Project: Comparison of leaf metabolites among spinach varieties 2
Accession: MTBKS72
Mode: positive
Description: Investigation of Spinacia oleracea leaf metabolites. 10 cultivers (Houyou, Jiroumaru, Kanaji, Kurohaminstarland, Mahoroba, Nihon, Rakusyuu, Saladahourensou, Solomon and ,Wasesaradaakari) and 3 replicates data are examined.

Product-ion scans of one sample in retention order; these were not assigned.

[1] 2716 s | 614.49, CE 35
337.43,11
489.42,11
503.47,19
504.41,11
521.45,55
522.55,29
529.43,9
539.46,31
540.56,12
543.38,9
557.49,12
577.49,10
595.46,100
596.50,49

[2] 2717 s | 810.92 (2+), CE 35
665.98,18
680.08,78
680.98,8
722.62,15
727.80,8
736.36,100
737.11,79
788.14,34
793.67,8
994.48,7
1065.43,12
1164.52,20
1165.52,15
1221.66,13

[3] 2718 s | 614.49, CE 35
335.32,9
337.39,9
355.38,9
489.46,9
503.47,22
521.45,53
522.45,19
529.43,9
539.43,28
540.52,13
557.60,10
577.50,10
595.48,100
596.60,43

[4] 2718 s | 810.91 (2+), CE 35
666.10,29
680.13,100
722.60,26
727.85,10
736.30,100
736.98,93
788.10,28
793.21,16
994.43,7
1065.50,16
1066.53,7
1164.61,30
1165.58,21
1221.57,10

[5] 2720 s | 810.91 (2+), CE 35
665.85,9
666.53,7
680.08,54
680.96,6
722.60,12
736.56,100
737.45,8
787.98,12
788.69,8
793.17,8
1065.51,10
1164.57,19
1165.58,9
1221.59,7

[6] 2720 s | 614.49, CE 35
317.48,9
333.33,11
337.30,12
490.48,9
503.65,30
504.61,12
521.43,63
522.52,30
539.43,43
540.56,23
543.54,9
577.48,14
595.50,100
596.49,90

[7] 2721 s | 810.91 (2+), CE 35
665.85,8
666.56,6
680.09,44
722.66,15
727.73,5
736.60,100
737.55,9
787.93,9
788.66,7
793.22,6
1065.47,6
1164.59,15
1165.53,9
1221.61,6

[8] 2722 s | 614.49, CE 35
335.34,7
337.38,8
489.39,10
503.43,20
504.44,10
521.43,53
522.49,23
529.48,6
539.40,29
540.40,16
557.34,12
577.53,9
595.54,100
596.60,41

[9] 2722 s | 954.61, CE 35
335.21,10
353.54,7
369.56,16
445.41,7
461.47,11
539.32,25
555.31,7
595.29,21
613.58,100
618.61,11
659.57,11
757.09,17
792.45,8
937.64,7

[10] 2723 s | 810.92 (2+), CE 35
666.10,17
680.04,52
722.59,12
736.62,100
737.45,9
787.87,10
788.65,9
793.28,8
794.04,5
1065.47,7
1164.58,16
1165.62,9
1221.61,7
1222.67,5

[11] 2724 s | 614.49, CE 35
333.27,9
335.42,10
337.39,14
489.43,12
503.50,24
504.45,10
521.44,60
522.45,27
539.52,25
540.59,14
543.56,9
577.52,10
595.46,100
596.52,56

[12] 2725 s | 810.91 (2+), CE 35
665.76,8
666.54,9
679.84,46
680.53,31
722.51,17
727.87,8
736.34,100
737.02,80
788.07,27
793.25,10
1065.43,13
1164.58,27
1165.57,13
1221.53,10

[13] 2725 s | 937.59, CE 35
611.10,100
781.82,89
806.34,13
874.25,27

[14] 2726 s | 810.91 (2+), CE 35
666.03,16
679.79,28
680.49,27
722.64,14
736.61,100
737.50,12
787.83,10
788.43,5
793.22,11
1065.46,9
1164.54,18
1165.54,9
1221.58,8
1222.54,7

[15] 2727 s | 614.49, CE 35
335.41,8
337.44,11
489.44,9
503.48,19
504.46,8
521.43,44
522.46,16
529.41,8
539.41,27
540.47,11
543.45,7
557.53,9
595.50,100
596.56,40

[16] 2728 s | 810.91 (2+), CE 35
666.14,22
679.83,54
680.54,38
722.66,20
728.19,8
736.37,100
737.02,81
788.10,31
793.23,10
1065.50,13
1164.55,28
1165.56,16
1221.66,14
1222.68,7

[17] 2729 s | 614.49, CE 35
335.27,10
337.36,10
489.54,12
503.45,18
504.52,11
521.47,54
522.51,28
529.39,9
539.48,29
540.49,14
543.38,10
557.55,10
595.48,100
596.47,50

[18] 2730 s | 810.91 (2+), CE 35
666.13,15
679.82,29
680.49,29
722.66,12
736.60,100
737.49,6
788.08,16
793.20,8
801.66,6
1065.45,8
1164.55,17
1165.58,9
1221.50,6
1222.46,5

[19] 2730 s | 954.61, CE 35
419.54,5
461.38,4
463.44,5
521.65,4
525.64,4
561.61,5
579.23,4
595.34,9
613.51,100
625.42,4
630.85,4
757.19,8
773.62,10
840.48,5

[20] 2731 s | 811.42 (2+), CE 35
666.17,14
680.16,39
681.06,11
722.73,10
736.67,100
737.51,14
788.49,17
793.38,6
801.78,5
1065.49,7
1066.52,5
1164.55,11
1165.54,11
1221.66,5

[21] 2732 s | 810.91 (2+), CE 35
666.10,21
679.85,50
680.55,42
722.72,27
736.38,100
737.04,82
788.11,26
793.26,14
794.04,8
994.45,8
1065.54,13
1164.55,31
1165.60,17
1221.56,12

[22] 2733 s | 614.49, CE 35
335.33,11
337.36,12
489.46,9
503.39,18
504.52,10
521.41,56
522.50,21
539.46,28
540.46,11
543.41,9
557.47,10
577.51,11
595.51,100
596.59,52

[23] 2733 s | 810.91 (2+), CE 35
666.12,15
680.05,71
680.93,6
722.66,15
736.44,100
737.09,61
788.10,27
793.70,10
994.47,6
1065.45,11
1164.60,28
1165.55,14
1221.54,10
1222.66,7

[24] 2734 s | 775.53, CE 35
405.28,4
479.31,7
595.73,5
611.54,9
613.53,100
645.37,5
683.21,4
697.59,7
701.86,5
703.48,9
709.74,4
721.65,6
739.43,20
757.40,43

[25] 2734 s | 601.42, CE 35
209.23,6
213.29,7
221.17,21
357.47,5
375.26,12
393.44,17
399.28,6
421.47,9
425.30,5
491.31,11
509.39,24
527.27,5
565.43,14
583.43,100

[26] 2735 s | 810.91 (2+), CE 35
665.83,4
666.60,5
680.09,40
680.99,4
722.56,10
723.47,3
736.70,100
788.18,17
793.43,7
801.90,4
1065.53,7
1164.60,14
1165.65,7
1221.61,6

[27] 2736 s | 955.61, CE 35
266.45,59
578.53,19
613.22,22
659.15,61
775.61,51
877.89,22
937.99,100

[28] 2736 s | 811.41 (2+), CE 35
666.10,19
680.17,55
681.07,10
722.71,12
736.33,52
737.14,100
788.12,17
788.85,7
801.79,9
1065.42,7
1066.56,7
1164.48,18
1165.57,11
1221.56,9

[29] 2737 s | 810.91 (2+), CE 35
665.82,8
666.52,7
680.10,56
680.98,5
722.63,13
727.79,6
736.63,100
737.45,10
788.13,21
793.19,7
1065.52,8
1164.59,19
1165.65,9
1221.55,7

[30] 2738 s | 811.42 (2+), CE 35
666.22,13
680.22,47
680.97,14
722.79,12
728.23,7
736.70,100
737.49,30
788.32,15
789.07,11
1065.47,6
1066.51,6
1164.65,10
1165.55,15
1222.57,7

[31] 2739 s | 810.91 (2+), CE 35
666.09,31
680.06,92
680.93,12
722.57,22
727.98,8
736.32,98
736.99,100
788.12,39
793.22,15
801.72,11
1065.47,12
1164.53,27
1165.56,17
1221.53,9

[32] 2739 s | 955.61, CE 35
333.32,100
596.40,19
613.45,83
614.60,46
671.55,12
699.55,7
791.78,90

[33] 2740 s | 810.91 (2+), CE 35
666.04,26
679.91,59
680.52,42
722.69,18
736.29,100
737.04,88
788.10,34
793.59,15
801.91,8
1065.39,10
1164.52,30
1165.57,14
1221.55,11
1222.55,11

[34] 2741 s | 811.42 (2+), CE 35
666.23,12
679.83,25
680.52,40
722.70,12
736.72,100
737.46,17
738.07,6
788.10,13
788.93,7
793.57,10
801.77,8
1066.61,7
1164.46,11
1165.48,14

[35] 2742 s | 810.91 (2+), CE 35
665.82,9
666.46,6
680.13,48
681.02,4
722.72,12
736.55,100
737.39,10
788.16,21
793.74,9
994.50,5
1065.54,6
1164.53,15
1165.46,10
1221.58,7

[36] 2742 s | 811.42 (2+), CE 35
666.20,13
680.16,51
680.98,15
723.24,13
736.71,100
737.48,34
787.76,6
788.37,15
789.09,9
793.15,9
801.84,6
1066.52,6
1164.50,12
1165.58,15

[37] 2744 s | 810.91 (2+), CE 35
666.10,24
679.86,51
680.54,39
722.59,21
728.09,10
736.34,100
737.05,82
788.16,26
793.23,14
1065.44,13
1066.53,8
1164.51,29
1165.55,13
1221.55,13

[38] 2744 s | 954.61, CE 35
333.38,5
355.32,8
469.18,5
473.34,9
479.61,6
481.49,4
503.67,5
531.71,4
539.53,16
595.54,8
613.48,100
642.58,6
695.49,5
936.70,6

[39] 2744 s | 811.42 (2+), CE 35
666.15,16
679.87,42
680.53,38
722.63,16
736.28,80
737.03,100
788.16,26
793.58,12
801.79,10
1065.47,8
1164.52,23
1165.51,17
1221.56,9
1222.58,8

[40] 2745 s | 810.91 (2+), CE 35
666.07,28
680.16,100
722.70,29
727.72,9
736.35,100
736.97,99
788.07,30
793.58,20
801.72,7
1065.45,13
1066.56,6
1164.51,30
1165.57,14
1221.61,9

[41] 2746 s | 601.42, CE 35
203.17,6
207.10,5
209.16,6
221.13,29
287.32,7
301.23,6
375.32,6
393.32,14
421.40,8
491.45,16
509.37,29
527.35,4
565.43,12
583.42,100

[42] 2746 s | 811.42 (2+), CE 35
666.14,16
680.19,49
681.01,16
722.82,12
736.38,34
737.02,100
788.32,18
789.01,7
793.60,11
801.78,8
1066.53,6
1164.57,12
1165.59,17
1222.61,8

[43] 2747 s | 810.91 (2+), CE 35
665.87,8
666.60,7
680.08,48
680.92,6
722.37,8
723.01,7
736.56,100
737.45,10
787.88,9
788.63,11
1065.50,8
1164.57,15
1165.61,10
1221.57,8

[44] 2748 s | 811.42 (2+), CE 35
666.15,15
679.81,23
680.51,43
722.75,13
727.96,8
736.36,50
737.05,100
787.91,7
788.72,17
793.72,9
1065.47,7
1066.43,7
1164.50,16
1165.57,15

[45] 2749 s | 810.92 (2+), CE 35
665.78,15
666.48,9
680.06,87
722.69,20
728.07,7
736.39,100
737.12,72
788.05,23
793.14,12
994.46,7
1065.46,10
1164.54,29
1165.57,12
1221.57,9

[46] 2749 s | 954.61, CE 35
313.49,6
381.61,6
393.15,6
419.36,8
491.34,5
521.68,11
543.72,6
595.48,6
613.47,100
629.64,7
660.52,10
721.61,6
883.57,9
938.04,7

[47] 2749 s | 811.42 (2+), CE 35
666.21,14
667.11,4
680.39,60
723.05,14
736.84,100
737.58,36
788.52,25
793.61,9
1065.64,5
1066.53,8
1164.51,8
1165.55,17
1166.51,6
1222.59,7

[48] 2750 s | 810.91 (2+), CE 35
666.06,11
679.83,24
680.46,27
722.58,10
736.55,100
737.43,10
787.87,14
788.75,10
793.26,6
994.45,5
1065.47,6
1164.57,17
1165.62,8
1221.52,7

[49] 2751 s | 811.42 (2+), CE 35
666.11,13
679.89,25
680.53,56
722.73,17
736.43,66
737.09,100
788.25,23
793.78,13
801.74,8
1065.50,8
1066.50,8
1164.52,13
1165.52,20
1222.60,8

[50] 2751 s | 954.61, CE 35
363.72,5
394.93,4
479.32,4
496.95,4
497.70,4
543.64,6
595.65,14
613.57,100
697.16,10
698.68,4
712.54,8
767.28,16
792.69,4
869.41,7

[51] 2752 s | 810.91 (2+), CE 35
666.05,12
680.09,53
722.67,15
727.73,5
736.59,100
737.44,10
787.90,12
788.51,9
793.68,7
1065.45,8
1066.57,6
1164.58,18
1165.65,9
1221.53,9

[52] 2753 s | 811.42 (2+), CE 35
666.28,14
680.27,52
681.08,12
723.06,11
736.76,100
737.49,42
788.59,22
793.48,6
794.10,11
1066.54,7
1164.61,13
1165.58,19
1166.63,6
1222.51,8

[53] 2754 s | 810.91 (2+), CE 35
666.11,13
680.05,47
722.43,9
723.08,8
727.70,5
736.59,100
737.47,10
788.14,25
793.23,9
1065.45,7
1164.52,16
1165.58,12
1221.57,8
1222.60,5

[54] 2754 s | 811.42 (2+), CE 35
666.30,15
679.85,15
680.47,55
723.00,15
728.00,8
736.78,100
737.53,40
788.38,19
789.04,11
794.09,9
802.01,7
1164.57,7
1165.58,15
1222.58,8

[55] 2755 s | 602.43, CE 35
207.30,7
221.34,29
376.24,7
393.38,20
394.33,6
491.36,7
492.47,8
509.30,12
510.46,17
545.54,7
565.58,6
566.53,13
583.39,35
584.46,100

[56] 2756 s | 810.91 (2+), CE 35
666.04,12
680.09,53
722.55,16
736.57,100
737.46,9
788.10,15
793.27,9
793.89,6
994.60,5
1065.54,7
1066.42,6
1164.53,13
1165.48,8
1221.60,7

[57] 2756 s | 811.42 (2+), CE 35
666.17,12
680.14,46
681.05,12
723.17,11
736.72,100
737.55,18
788.22,18
793.53,13
801.94,8
1065.57,6
1066.54,5
1164.58,10
1165.62,15
1221.57,5

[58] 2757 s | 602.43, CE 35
209.21,5
221.26,30
222.20,8
287.31,5
302.29,7
376.39,7
393.36,10
394.44,6
426.52,5
492.41,15
510.38,23
566.47,13
583.56,14
584.48,100

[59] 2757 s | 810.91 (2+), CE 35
666.08,25
680.04,79
681.05,12
722.67,24
736.37,100
737.03,77
788.15,29
793.64,11
994.47,7
1065.46,13
1164.52,32
1165.55,15
1221.60,11
1222.60,8

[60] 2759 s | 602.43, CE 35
221.27,22
222.28,12
275.37,9
365.41,10
391.31,8
393.29,9
492.49,20
509.48,18
510.35,16
528.37,9
565.57,7
566.46,15
583.39,41
584.39,100

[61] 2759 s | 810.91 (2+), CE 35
666.08,22
679.84,56
680.53,42
722.67,27
727.72,9
736.28,97
736.97,100
788.15,34
793.29,14
1065.49,14
1164.56,34
1165.59,16
1221.54,11
1222.52,9

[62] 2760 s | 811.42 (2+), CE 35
666.24,15
680.20,50
680.98,15
722.84,17
736.74,100
737.57,21
788.24,21
789.00,8
793.62,13
801.81,9
1066.48,7
1164.54,14
1165.53,16
1222.59,7

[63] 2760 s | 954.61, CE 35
295.03,7
305.28,17
313.23,9
317.46,8
335.42,7
489.52,36
543.34,17
595.61,13
612.96,11
613.59,100
698.68,7
750.06,12
757.39,17
926.37,9

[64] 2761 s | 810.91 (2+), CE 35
666.06,10
679.89,32
680.50,24
722.67,14
736.63,100
737.50,5
788.07,18
793.14,6
801.67,4
994.53,5
1065.49,7
1164.59,17
1165.56,9
1221.51,7

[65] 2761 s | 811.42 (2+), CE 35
666.16,9
679.88,20
680.55,43
722.69,13
736.64,100
737.55,17
788.25,19
789.07,6
793.21,8
801.69,8
1065.56,9
1164.60,17
1165.66,11
1221.49,6

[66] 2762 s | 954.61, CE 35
323.46,14
333.27,12
335.49,6
432.88,8
497.35,6
539.56,7
569.36,4
613.32,100
613.92,21
666.61,9
743.72,6
755.16,8
865.50,7
937.34,5

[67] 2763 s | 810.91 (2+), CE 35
308.31,6
666.12,15
679.88,43
680.54,41
722.63,23
736.34,100
737.05,74
788.07,35
793.66,14
1065.48,16
1164.51,32
1165.58,19
1221.63,10
1222.66,9

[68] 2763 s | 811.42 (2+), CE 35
666.24,13
680.21,46
681.00,15
722.78,13
736.69,100
737.48,25
788.43,19
793.71,10
801.74,6
1065.61,7
1164.58,13
1165.61,16
1221.57,5
1222.49,7

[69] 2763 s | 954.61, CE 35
329.63,19
365.50,21
396.02,12
521.41,34
539.49,28
595.50,23
613.48,100
659.51,13
751.50,13
838.43,13
865.17,12
872.80,14
895.01,16
937.92,15

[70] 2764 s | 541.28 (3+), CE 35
456.30,1
491.53,11
498.13,4
509.81,8
525.83,7
583.09,3
626.21,1
680.31,3
728.38,1
736.92,100
809.18,1

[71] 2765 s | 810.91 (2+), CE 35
666.27,15
680.06,49
680.98,9
722.70,14
727.72,5
736.60,100
737.40,14
788.07,21
793.23,8
801.77,5
1065.43,7
1164.50,18
1165.49,11
1221.55,7

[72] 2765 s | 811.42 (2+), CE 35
666.18,12
679.83,22
680.53,38
722.40,7
723.03,11
736.67,100
737.50,27
788.27,20
789.18,7
793.31,7
794.10,6
802.15,8
1164.50,12
1165.54,16

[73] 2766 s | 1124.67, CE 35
863.53,3
864.61,2
899.57,2
994.67,8
995.75,7
1037.65,3
1038.65,5
1065.68,100
1066.64,97
1067.62,2
1095.63,4
1096.65,4
1105.70,21
1106.69,25

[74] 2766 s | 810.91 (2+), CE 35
666.10,15
679.85,33
680.49,26
722.56,11
736.59,100
737.46,10
787.93,11
788.66,11
793.27,8
801.67,5
1065.53,7
1164.53,19
1165.49,8
1221.72,9

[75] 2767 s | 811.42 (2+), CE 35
666.13,13
680.15,48
680.90,16
722.96,14
736.33,26
737.19,100
788.26,15
788.96,9
793.33,7
793.93,8
801.80,7
1066.51,7
1164.45,10
1165.51,17

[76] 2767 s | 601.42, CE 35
207.28,5
209.20,7
211.19,5
221.20,24
247.32,6
301.31,7
313.31,6
393.32,25
425.49,6
491.41,19
509.32,22
527.36,8
565.32,18
583.46,100

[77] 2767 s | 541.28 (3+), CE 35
456.36,1
491.53,12
497.70,2
498.39,2
510.18,6
525.01,1
525.86,6
529.57,2
533.74,1
583.23,1
679.75,1
680.46,4
736.93,100

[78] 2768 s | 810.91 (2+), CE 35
666.08,16
680.07,49
722.37,8
723.09,10
736.61,100
737.47,9
788.23,20
793.05,7
1065.47,10
1066.53,7
1164.55,17
1165.64,11
1221.55,7
1222.43,5

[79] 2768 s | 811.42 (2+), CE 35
666.15,9
680.13,49
681.05,8
722.40,6
723.06,8
736.66,100
737.51,16
788.22,23
793.20,6
801.75,6
1065.59,7
1164.55,13
1165.57,9
1222.56,7

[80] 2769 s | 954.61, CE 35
337.27,12
453.27,11
503.51,20
595.55,23
613.48,100
657.78,10
659.37,7
666.36,8
681.33,8
698.75,7
757.78,17
782.70,14
813.06,13
936.39,13

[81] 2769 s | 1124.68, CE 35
863.62,2
864.70,2
994.63,6
995.68,7
1037.66,4
1038.77,4
1062.71,2
1065.70,94
1066.64,100
1067.65,2
1095.65,3
1096.75,4
1105.70,23
1106.69,26

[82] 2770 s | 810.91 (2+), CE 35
665.84,8
666.57,6
680.13,48
722.74,11
736.61,100
737.49,9
787.80,8
788.59,10
793.26,9
994.55,4
1065.46,8
1164.48,18
1165.55,10
1221.54,6

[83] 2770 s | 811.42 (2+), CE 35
666.62,11
680.16,46
681.01,12
722.71,13
736.71,100
737.61,22
788.30,21
789.00,6
793.66,9
802.01,5
1066.50,8
1164.50,10
1165.56,14
1222.61,5

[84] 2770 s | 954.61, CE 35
503.32,27
517.38,69
521.61,27
595.61,32
613.22,100
613.83,23
659.44,41
698.29,43
699.72,26
752.82,37
767.22,60
866.38,44
873.34,37
937.79,25

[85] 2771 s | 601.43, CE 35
203.38,7
221.13,10
285.27,11
300.31,7
345.49,8
367.51,6
375.63,8
392.52,8
393.43,10
421.35,13
509.49,11
542.86,10
565.50,23
583.55,100

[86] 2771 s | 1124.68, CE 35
863.54,2
864.63,3
994.64,6
995.66,6
1037.67,2
1038.68,4
1062.69,2
1065.63,82
1066.62,100
1067.65,2
1095.63,3
1096.62,3
1105.69,19
1106.66,25

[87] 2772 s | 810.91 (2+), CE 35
666.09,29
679.88,53
680.53,39
722.67,24
727.77,8
736.31,100
736.98,90
787.87,20
788.63,19
793.63,13
1065.49,16
1164.57,31
1165.55,15
1221.62,13

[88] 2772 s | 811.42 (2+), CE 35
666.13,10
679.82,17
680.49,34
722.73,13
727.87,6
736.63,100
737.55,28
787.83,8
788.62,16
793.28,9
794.07,6
1065.58,6
1164.54,13
1165.62,14

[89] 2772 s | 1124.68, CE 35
864.68,2
899.62,2
994.64,3
995.63,7
1037.87,2
1038.77,4
1062.79,1
1065.85,52
1066.69,100
1067.60,2
1096.05,2
1096.72,3
1105.86,10
1106.74,28

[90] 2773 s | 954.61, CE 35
320.28,21
363.29,17
383.59,26
517.45,9
595.42,30
613.65,100
682.35,17
737.45,36
791.42,7
824.29,34
879.58,12
906.55,8
908.03,40
937.99,32

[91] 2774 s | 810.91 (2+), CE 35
665.87,16
680.08,77
680.97,12
722.66,31
727.73,9
736.38,100
737.03,81
788.10,30
793.23,11
1065.46,10
1164.55,29
1165.65,15
1221.62,12
1222.65,8
